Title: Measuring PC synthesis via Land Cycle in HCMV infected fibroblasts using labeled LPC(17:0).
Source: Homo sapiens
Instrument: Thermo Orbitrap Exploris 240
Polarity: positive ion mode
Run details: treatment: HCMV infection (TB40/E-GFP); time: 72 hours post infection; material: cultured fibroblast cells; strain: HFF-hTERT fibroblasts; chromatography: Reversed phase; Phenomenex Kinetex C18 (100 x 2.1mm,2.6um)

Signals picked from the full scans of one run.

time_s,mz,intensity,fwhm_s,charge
764,1524.388,1.6e5,3,1
764,982.914,1.4e5,3,-
764,531.462,1.0e5,148,-
764,869.735,6.8e4,7,-
765,887.745,6.3e5,5,1
765,922.879,4.8e5,5,1
765,579.534,3.4e5,5,1
765,939.758,2.0e5,4,1
765,892.777,1.1e5,5,-
765,956.749,1.1e5,5,-
765,1320.134,8.0e4,13,-
766,779.631,3.4e5,3,1
766,765.616,3.1e5,3,-
766,760.584,2.6e5,3,-
766,1550.403,1.1e5,3,-
767,766.743,2.5e5,4,1
767,717.594,2.4e5,4,1
767,738.711,1.6e5,4,1
767,947.802,1.5e5,7,1
768,942.847,6.0e5,9,1
768,1381.256,8.8e4,3,-
768,861.809,8.5e4,5,-
769,1014.941,8.4e5,9,1
769,935.802,3.8e5,9,1
769,958.914,1.5e5,9,1
769,879.777,1.3e5,9,1
769,863.815,1.2e5,3,-
769,886.821,1.1e5,14,-
769,951.777,1.1e5,7,1
769,904.743,7.2e4,51,-
769,734.680,7.0e4,3,-
769,841.761,9.9e5,7,1
769,981.957,8.7e5,6,1
769,906.883,3.7e5,7,1
769,910.821,3.2e5,5,1
769,1026.941,2.6e5,7,1
769,878.852,2.2e5,6,1
769,874.821,2.1e5,11,1
769,994.915,2.0e5,5,1
769,819.779,1.5e5,5,1
769,857.735,1.5e5,7,1
769,940.913,6.8e4,4,-
770,934.878,7.4e5,6,1
770,913.760,3.5e5,6,1
770,563.540,2.5e5,9,1
770,772.696,2.0e5,4,1
770,924.836,1.4e5,5,1
770,856.789,1.0e5,3,1
770,777.651,9.9e4,4,-
770,918.793,6.8e4,4,-
771,969.866,1.1e5,16,-
773,209.117,5.8e5,192,-
773,1007.973,2.1e5,7,1
773,981.277,1.6e5,5,2
773,970.915,7.3e4,13,-
774,946.915,8.7e5,8,1
774,867.776,4.8e5,8,1
774,727.636,3.7e5,6,1
774,806.774,3.1e5,6,-
774,924.883,2.4e5,9,1
774,904.867,9.6e4,7,1
774,939.776,8.3e4,7,-
774,1429.240,6.8e4,19,-
775,722.680,4.5e5,5,1
775,923.802,3.9e5,7,1
775,807.778,2.7e5,7,1
775,940.780,8.2e4,7,-
775,743.610,7.2e4,4,-
777,829.761,7.3e5,5,1
777,885.863,4.8e5,5,1
777,551.540,3.6e5,5,1
777,866.852,1.5e5,5,1
777,845.734,9.7e4,4,-
777,537.524,7.1e4,5,-
778,922.878,5.7e5,4,1
778,894.883,2.8e5,4,1
778,969.957,2.8e5,4,1
778,912.836,2.3e5,5,1
778,768.759,1.4e5,4,1
778,996.930,1.3e5,6,1
778,917.792,9.6e4,6,1
778,955.942,8.4e4,3,-
778,684.665,8.1e4,4,-
778,956.863,6.5e5,11,1
778,689.620,3.2e5,4,1
778,1040.957,3.0e5,8,1
778,901.761,2.6e5,5,1
778,936.895,2.5e5,7,-
778,1345.146,2.1e5,17,1
778,968.863,1.4e5,19,-
778,961.818,1.3e5,9,1
778,900.836,1.2e5,7,1
779,949.819,9.7e4,12,1
780,944.863,4.3e5,12,1
780,577.555,2.0e5,6,1
780,984.929,8.0e4,7,-
781,920.899,5.0e5,7,1
781,892.868,2.9e5,6,1
781,1028.957,2.1e5,13,1
781,995.972,2.1e5,6,1
781,715.636,1.8e5,5,1
781,871.751,1.7e5,7,-
781,710.680,1.7e5,5,1
781,794.774,1.6e5,5,1
781,1348.166,1.3e5,14,1
781,972.930,1.2e5,10,1
781,893.792,7.9e4,10,-
782,911.878,3.6e5,6,1
782,948.894,2.7e5,7,-
782,888.837,1.2e5,12,1
782,924.836,7.2e4,8,-
783,911.802,6.3e5,7,1
783,976.926,3.9e5,7,-
783,441.298,7.0e4,46,-
783,748.696,7.8e5,5,1
783,832.790,5.3e5,5,1
783,753.651,4.3e5,5,1
783,927.776,1.5e5,6,1
783,769.625,1.0e5,4,-
783,818.774,9.1e4,4,1
784,1017.787,1.0e5,3,2
785,1021.988,7.4e4,5,1
787,1016.957,6.3e5,7,1
787,876.837,5.5e5,7,1
787,960.930,4.3e5,7,1
787,881.792,2.7e5,7,1
787,974.910,1.3e5,9,-
787,937.818,2.8e5,7,1
788,970.879,1.4e5,11,1
789,908.899,4.9e5,5,1
789,565.555,4.3e5,6,1
789,880.868,2.8e5,5,1
789,551.540,2.7e5,5,1
789,821.795,1.9e5,5,1
789,859.750,1.8e5,5,1
789,859.809,1.3e5,6,-
789,899.878,1.0e5,5,-
789,900.882,9.8e4,4,-
789,565.519,8.5e4,4,-
789,983.973,7.7e4,5,1
789,1055.976,7.3e4,9,-
789,915.776,7.0e4,3,-
790,978.941,7.1e5,5,1
790,899.803,2.2e5,5,-
790,780.670,8.4e4,5,-
791,774.711,2.0e5,6,1
791,858.805,1.4e5,5,-
791,914.852,1.1e5,7,1
791,779.667,9.1e4,6,-
792,703.636,2.0e5,4,1
792,782.774,9.9e4,4,-
792,998.946,7.8e4,6,1
792,1042.972,2.4e5,8,1
792,994.858,1.5e5,5,1
792,963.834,1.1e5,9,1
792,1078.952,7.9e4,5,-
793,869.792,6.9e5,6,1
793,958.879,5.3e5,11,1
793,934.915,2.7e5,6,1
793,1374.181,1.7e5,21,-
793,885.765,9.7e4,5,1
793,925.894,9.5e4,5,1
793,1009.988,8.3e4,4,-
793,891.848,7.8e4,5,-
794,920.863,6.7e5,7,1
794,1004.957,4.2e5,6,1
794,925.818,1.6e5,6,1
794,906.883,1.4e5,6,1
794,847.810,7.5e4,6,1
795,729.652,6.6e5,5,1
795,724.696,6.1e5,5,1
795,808.790,5.2e5,5,1
795,369.352,5.2e5,6,1
795,745.625,9.6e4,4,1
795,1054.796,8.8e4,3,2
795,794.774,7.8e4,4,-
798,946.879,4.1e5,7,1
798,1030.973,2.4e5,7,1
798,895.808,1.4e5,7,1
798,902.852,1.1e5,11,1
798,920.842,1.1e5,7,1
798,986.945,1.0e5,10,1
798,951.834,8.9e4,7,1
799,970.858,8.6e4,6,1
800,890.852,2.8e5,7,1
800,974.946,2.7e5,7,1
800,1068.989,9.1e4,10,1
801,857.792,7.6e5,4,1
801,922.915,4.2e5,4,1
801,894.884,2.2e5,4,1
801,1373.178,1.9e5,20,-
801,1375.191,1.8e5,18,1
801,950.910,1.7e5,5,-
801,750.712,3.5e5,6,1
801,913.818,3.2e5,5,1
801,835.809,2.8e5,6,1
801,565.555,2.8e5,4,1
801,834.805,2.7e5,6,-
801,755.667,2.6e5,5,1
801,978.942,1.9e5,5,1
